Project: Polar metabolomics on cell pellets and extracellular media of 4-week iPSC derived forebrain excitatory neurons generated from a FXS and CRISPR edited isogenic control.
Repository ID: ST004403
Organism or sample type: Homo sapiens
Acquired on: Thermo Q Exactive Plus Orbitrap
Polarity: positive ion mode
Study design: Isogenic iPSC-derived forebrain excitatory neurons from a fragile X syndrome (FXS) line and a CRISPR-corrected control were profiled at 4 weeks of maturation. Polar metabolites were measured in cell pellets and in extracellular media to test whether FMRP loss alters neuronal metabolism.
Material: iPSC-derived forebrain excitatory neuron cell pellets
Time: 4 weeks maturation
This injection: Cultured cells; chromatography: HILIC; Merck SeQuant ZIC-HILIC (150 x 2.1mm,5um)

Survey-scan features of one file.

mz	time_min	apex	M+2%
782.570	1.98	7.7e6	-
810.601	1.98	6.9e6	-
808.585	1.98	4.6e6	-
812.615	1.98	3.7e6	-
371.101	1.98	1.9e6	18
554.176	1.98	1.7e6	31
780.553	1.98	1.5e6	-
754.538	1.98	1.2e6	-
836.617	1.98	1.1e6	-
744.554	1.98	1.1e6	-
838.631	1.98	9.9e5	-
445.120	1.98	9.0e5	25
760.585	2.00	3.7e7	12
758.570	2.00	1.9e7	-
730.539	2.00	1.2e7	-
784.585	2.00	7.0e6	-
536.166	2.00	6.0e6	-
728.523	2.00	1.8e6	-
81.394	2.00	1.7e6	-
84.285	2.00	9.1e5	-
732.554	2.03	3.4e7	-
393.286	2.03	1.3e7	3
376.259	2.03	7.1e6	4
756.554	2.03	4.7e6	-
734.569	2.05	1.5e7	-
706.539	2.05	8.8e6	10
105.070	2.05	6.6e6	-
610.185	2.05	4.6e6	37
704.523	2.05	4.4e6	-
813.620	2.05	1.8e6	-
184.074	2.05	1.5e6	-
678.507	2.05	1.0e6	-
318.191	2.05	9.7e5	-
402.249	2.05	9.6e5	-
356.280	2.05	9.6e5	-
421.317	2.05	9.0e5	-
387.180	2.07	4.7e7	3
404.207	2.07	2.0e7	4
432.238	2.07	1.1e7	4
219.138	2.07	5.3e6	-
